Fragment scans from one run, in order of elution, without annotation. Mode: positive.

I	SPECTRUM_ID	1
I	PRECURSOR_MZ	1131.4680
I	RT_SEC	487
Mass & RA % \\
70.067 & 40 \\
175.127 & 40 \\
184.080 & 40 \\
274.159 & 100 \\
275.144 & 40 \\
1096.140 & 40 \\
1120.605 & 40 \\
1121.546 & 40 \\
1122.304 & 60 \\
1123.453 & 80 \\
1123.726 & 60 \\
1124.108 & 60 \\
1124.843 & 60 \\
1131.484 & 99 \\

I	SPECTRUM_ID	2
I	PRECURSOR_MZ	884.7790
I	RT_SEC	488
Mass & RA % \\
56.052 & 67 \\
70.067 & 67 \\
72.082 & 67 \\
86.096 & 100 \\
87.103 & 67 \\
120.083 & 67 \\
229.090 & 67 \\
244.105 & 67 \\
245.083 & 67 \\
313.172 & 67 \\
320.214 & 67 \\
426.221 & 67 \\
450.264 & 67 \\
572.294 & 67 \\

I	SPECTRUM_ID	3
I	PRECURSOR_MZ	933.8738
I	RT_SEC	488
Mass & RA % \\
72.083 & 78 \\
84.047 & 63 \\
86.099 & 97 \\
88.041 & 47 \\
102.058 & 63 \\
104.056 & 63 \\
120.089 & 47 \\
187.078 & 47 \\
244.103 & 100 \\
246.116 & 47 \\
319.204 & 47 \\
357.168 & 47 \\
401.181 & 47 \\
470.247 & 47 \\

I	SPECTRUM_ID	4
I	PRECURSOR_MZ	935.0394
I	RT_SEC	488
Mass & RA % \\
56.049 & 24 \\
72.083 & 96 \\
84.047 & 24 \\
86.100 & 100 \\
104.056 & 41 \\
120.080 & 33 \\
171.119 & 24 \\
229.098 & 33 \\
244.096 & 41 \\
319.214 & 33 \\
320.214 & 24 \\
357.149 & 55 \\
470.241 & 41 \\
709.381 & 41 \\

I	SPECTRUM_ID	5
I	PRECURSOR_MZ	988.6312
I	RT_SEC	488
Mass & RA % \\
72.082 & 100 \\
84.043 & 32 \\
86.095 & 53 \\
104.058 & 32 \\
114.059 & 43 \\
147.116 & 32 \\
187.078 & 53 \\
218.160 & 32 \\
230.084 & 32 \\
244.103 & 76 \\
319.212 & 53 \\
357.154 & 53 \\
470.259 & 32 \\
709.377 & 43 \\

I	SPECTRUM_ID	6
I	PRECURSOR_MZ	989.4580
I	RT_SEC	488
Mass & RA % \\
72.080 & 54 \\
86.099 & 82 \\
102.058 & 32 \\
187.078 & 40 \\
229.098 & 32 \\
244.103 & 78 \\
319.212 & 100 \\
357.152 & 64 \\
470.244 & 66 \\
473.186 & 32 \\
571.293 & 32 \\
581.303 & 32 \\
709.366 & 40 \\
956.853 & 80 \\

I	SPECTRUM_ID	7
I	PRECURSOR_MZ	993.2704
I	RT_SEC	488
Mass & RA % \\
72.086 & 35 \\
74.062 & 35 \\
86.099 & 35 \\
87.057 & 35 \\
101.073 & 53 \\
102.058 & 35 \\
114.056 & 35 \\
120.086 & 35 \\
129.108 & 35 \\
218.164 & 35 \\
244.107 & 53 \\
300.129 & 35 \\
357.154 & 100 \\
450.259 & 53 \\

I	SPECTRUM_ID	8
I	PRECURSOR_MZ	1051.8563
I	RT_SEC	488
Mass & RA % \\
72.082 & 42 \\
86.096 & 57 \\
120.089 & 42 \\
218.158 & 42 \\
244.103 & 57 \\
319.209 & 100 \\
357.146 & 57 \\
450.262 & 42 \\
470.238 & 71 \\
581.306 & 42 \\
709.355 & 42 \\
710.381 & 57 \\
972.527 & 57 \\
1049.562 & 71 \\

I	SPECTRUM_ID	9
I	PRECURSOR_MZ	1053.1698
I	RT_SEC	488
Mass & RA % \\
72.084 & 16 \\
86.096 & 16 \\
217.144 & 11 \\
218.160 & 11 \\
229.085 & 16 \\
244.101 & 27 \\
319.202 & 27 \\
470.241 & 22 \\
471.244 & 16 \\
709.355 & 16 \\
965.515 & 16 \\
1038.355 & 16 \\
1050.737 & 22 \\
1050.855 & 100 \\

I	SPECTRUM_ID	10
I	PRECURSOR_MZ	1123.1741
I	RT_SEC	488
Mass & RA % \\
86.096 & 100 \\
218.152 & 75 \\
229.094 & 50 \\
231.121 & 50 \\
244.105 & 75 \\
319.217 & 50 \\
470.238 & 100 \\
808.440 & 50 \\
994.538 & 50 \\
1009.865 & 75 \\
1052.979 & 75 \\
1069.144 & 75 \\
1108.481 & 75 \\
1120.713 & 75 \\

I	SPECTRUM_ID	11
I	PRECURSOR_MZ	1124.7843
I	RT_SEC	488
Mass & RA % \\
184.074 & 40 \\
229.090 & 40 \\
357.165 & 60 \\
571.290 & 40 \\
966.738 & 40 \\
1012.345 & 40 \\
1022.381 & 40 \\
1060.980 & 40 \\
1079.143 & 40 \\
1105.348 & 40 \\
1117.586 & 40 \\
1121.889 & 60 \\
1122.172 & 60 \\
1123.123 & 100 \\

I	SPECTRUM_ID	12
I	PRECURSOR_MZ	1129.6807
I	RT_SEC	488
Mass & RA % \\
184.080 & 9 \\
244.068 & 5 \\
300.131 & 9 \\
901.013 & 9 \\
1120.788 & 9 \\
1121.913 & 9 \\
1123.071 & 9 \\
1123.500 & 9 \\
1123.716 & 9 \\
1123.914 & 9 \\
1124.645 & 100 \\
1124.838 & 14 \\
1124.979 & 18 \\
1125.191 & 18 \\

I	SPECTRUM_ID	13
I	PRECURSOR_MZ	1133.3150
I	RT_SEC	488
Mass & RA % \\
175.121 & 67 \\
982.678 & 67 \\
1022.543 & 67 \\
1097.186 & 67 \\
1121.442 & 67 \\
1123.311 & 67 \\
1123.429 & 67 \\
1124.602 & 67 \\
1127.333 & 67 \\
1128.399 & 67 \\
1128.890 & 100 \\
1129.632 & 100 \\
1129.821 & 100 \\
1129.972 & 100 \\

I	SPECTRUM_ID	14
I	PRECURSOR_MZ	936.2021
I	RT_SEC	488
Mass & RA % \\
72.082 & 100 \\
86.098 & 50 \\
102.059 & 50 \\
104.061 & 50 \\
120.086 & 75 \\
184.076 & 50 \\
244.101 & 50 \\
339.915 & 50 \\
357.160 & 100 \\
458.193 & 50 \\
470.259 & 50 \\
588.239 & 50 \\
709.388 & 50 \\
895.516 & 50 \\

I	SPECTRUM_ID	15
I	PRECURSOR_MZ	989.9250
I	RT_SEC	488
Mass & RA % \\
72.084 & 100 \\
86.098 & 69 \\
104.055 & 44 \\
120.081 & 36 \\
136.080 & 27 \\
147.116 & 27 \\
218.156 & 27 \\
229.102 & 36 \\
244.101 & 55 \\
319.212 & 91 \\
357.162 & 36 \\
450.256 & 36 \\
470.235 & 44 \\
709.381 & 44 \\

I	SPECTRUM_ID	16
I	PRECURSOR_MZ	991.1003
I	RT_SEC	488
Mass & RA % \\
84.047 & 60 \\
86.102 & 80 \\
120.083 & 60 \\
148.063 & 40 \\
187.080 & 40 \\
244.107 & 60 \\
319.202 & 100 \\
450.259 & 60 \\
470.250 & 100 \\
471.247 & 60 \\
709.370 & 80 \\
710.362 & 60 \\
956.514 & 60 \\
957.522 & 60 \\

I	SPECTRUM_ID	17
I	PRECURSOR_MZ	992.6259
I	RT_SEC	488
Mass & RA % \\
72.082 & 50 \\
86.096 & 50 \\
184.078 & 50 \\
239.927 & 25 \\
244.103 & 75 \\
319.207 & 75 \\
332.061 & 25 \\
344.157 & 25 \\
357.162 & 100 \\
451.264 & 50 \\
470.256 & 75 \\
709.411 & 50 \\
903.474 & 50 \\
987.724 & 50 \\

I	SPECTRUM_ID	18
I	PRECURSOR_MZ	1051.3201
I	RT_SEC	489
Mass & RA % \\
72.081 & 19 \\
86.099 & 26 \\
218.162 & 13 \\
226.096 & 13 \\
244.103 & 39 \\
246.114 & 13 \\
314.182 & 13 \\
319.212 & 100 \\
470.229 & 32 \\
709.385 & 19 \\
1022.530 & 19 \\
1023.213 & 26 \\
1048.106 & 26 \\
1049.494 & 19 \\

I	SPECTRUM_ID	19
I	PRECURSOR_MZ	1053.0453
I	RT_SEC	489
Mass & RA % \\
72.084 & 20 \\
86.103 & 13 \\
120.084 & 13 \\
147.116 & 13 \\
319.214 & 48 \\
357.168 & 20 \\
358.162 & 13 \\
424.219 & 13 \\
470.250 & 20 \\
1047.819 & 20 \\
1049.721 & 20 \\
1050.655 & 26 \\
1050.810 & 20 \\
1053.043 & 100 \\

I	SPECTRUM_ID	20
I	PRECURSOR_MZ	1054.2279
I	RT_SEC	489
Mass & RA % \\
72.083 & 18 \\
86.099 & 18 \\
244.105 & 18 \\
319.219 & 18 \\
401.190 & 18 \\
450.250 & 18 \\
470.238 & 35 \\
471.238 & 18 \\
571.327 & 18 \\
808.432 & 26 \\
1050.992 & 26 \\
1051.165 & 26 \\
1052.031 & 35 \\
1054.220 & 100 \\

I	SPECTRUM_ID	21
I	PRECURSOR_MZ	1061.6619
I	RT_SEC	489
Mass & RA % \\
184.083 & 33 \\
197.013 & 33 \\
276.858 & 67 \\
571.323 & 67 \\
1035.228 & 67 \\
1037.957 & 67 \\
1041.337 & 67 \\
1044.074 & 67 \\
1049.535 & 67 \\
1051.079 & 67 \\
1052.236 & 67 \\
1053.253 & 67 \\
1054.248 & 100 \\
1054.417 & 100 \\

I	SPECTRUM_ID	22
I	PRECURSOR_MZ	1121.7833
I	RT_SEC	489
Mass & RA % \\
86.100 & 50 \\
218.160 & 50 \\
319.212 & 100 \\
357.146 & 75 \\
411.268 & 50 \\
450.247 & 50 \\
571.293 & 50 \\
709.366 & 50 \\
795.415 & 50 \\
907.026 & 50 \\
924.659 & 50 \\
1060.971 & 75 \\
1061.168 & 75 \\
1119.579 & 75 \\

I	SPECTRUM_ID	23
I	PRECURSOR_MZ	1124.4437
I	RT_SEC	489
Mass & RA % \\
488.011 & 24 \\
1023.042 & 24 \\
1038.550 & 24 \\
1050.623 & 24 \\
1060.971 & 24 \\
1082.558 & 24 \\
1086.584 & 24 \\
1106.568 & 36 \\
1120.520 & 47 \\
1120.651 & 36 \\
1121.051 & 36 \\
1121.593 & 36 \\
1121.776 & 47 \\
1122.049 & 100 \\

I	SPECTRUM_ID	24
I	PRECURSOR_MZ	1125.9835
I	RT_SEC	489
Mass & RA % \\
202.203 & 25 \\
244.085 & 25 \\
274.035 & 25 \\
279.739 & 25 \\
514.859 & 25 \\
939.323 & 50 \\
1060.550 & 50 \\
1107.330 & 50 \\
1117.459 & 50 \\
1122.708 & 50 \\
1123.090 & 50 \\
1123.278 & 50 \\
1123.500 & 50 \\
1124.310 & 100 \\

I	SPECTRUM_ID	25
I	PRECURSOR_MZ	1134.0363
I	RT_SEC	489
Mass & RA % \\
125.003 & 67 \\
174.187 & 33 \\
184.080 & 67 \\
226.090 & 33 \\
228.106 & 33 \\
309.104 & 33 \\
332.686 & 33 \\
337.182 & 33 \\
392.374 & 33 \\
955.892 & 67 \\
1124.315 & 67 \\
1124.710 & 67 \\
1125.847 & 100 \\
1126.106 & 100 \\

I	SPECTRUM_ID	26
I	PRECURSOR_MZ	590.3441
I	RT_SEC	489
Mass & RA % \\
56.053 & 27 \\
70.068 & 27 \\
84.084 & 54 \\
86.099 & 27 \\
129.103 & 100 \\
130.055 & 27 \\
147.078 & 41 \\
183.154 & 41 \\
184.078 & 27 \\
209.102 & 27 \\
453.302 & 41 \\
530.005 & 79 \\
584.336 & 41 \\
590.347 & 68 \\

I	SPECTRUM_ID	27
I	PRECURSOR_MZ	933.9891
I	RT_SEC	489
Mass & RA % \\
70.067 & 21 \\
72.083 & 53 \\
86.099 & 100 \\
104.058 & 29 \\
114.062 & 21 \\
120.084 & 54 \\
171.114 & 21 \\
184.080 & 21 \\
214.125 & 21 \\
218.158 & 21 \\
244.096 & 36 \\
319.209 & 29 \\
470.253 & 29 \\
709.369 & 36 \\

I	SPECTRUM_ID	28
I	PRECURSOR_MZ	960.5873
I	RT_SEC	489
Mass & RA % \\
70.066 & 6 \\
86.099 & 6 \\
193.248 & 6 \\
226.079 & 6 \\
229.090 & 3 \\
231.008 & 3 \\
239.042 & 3 \\
241.906 & 3 \\
242.150 & 3 \\
244.107 & 6 \\
426.230 & 6 \\
462.553 & 6 \\
470.247 & 6 \\
960.590 & 100 \\

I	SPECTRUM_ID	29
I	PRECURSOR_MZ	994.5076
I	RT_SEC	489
Mass & RA % \\
72.082 & 100 \\
87.057 & 67 \\
120.081 & 67 \\
184.083 & 67 \\
215.076 & 67 \\
226.126 & 67 \\
241.906 & 67 \\
319.209 & 67 \\
357.157 & 100 \\
470.244 & 67 \\
709.388 & 67 \\
710.350 & 67 \\
732.352 & 67 \\
960.586 & 100 \\

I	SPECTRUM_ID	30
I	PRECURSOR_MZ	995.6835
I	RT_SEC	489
Mass & RA % \\
72.080 & 67 \\
104.052 & 67 \\
184.078 & 67 \\
244.094 & 67 \\
245.101 & 67 \\
319.206 & 67 \\
357.165 & 100 \\
365.078 & 67 \\
453.760 & 67 \\
458.208 & 67 \\
470.247 & 67 \\
552.885 & 67 \\
709.362 & 100 \\
966.497 & 100 \\

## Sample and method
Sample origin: Homo sapiens
Acquired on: ABI Sciex 6600 TripleTOF
Sample: strain: MCF-7; genotype: wild type; material: breast cancer cells; chromatography: Reversed phase; ACQUITY UPLC BEH Amide (100 x 2.1mm,1.7um)
Study: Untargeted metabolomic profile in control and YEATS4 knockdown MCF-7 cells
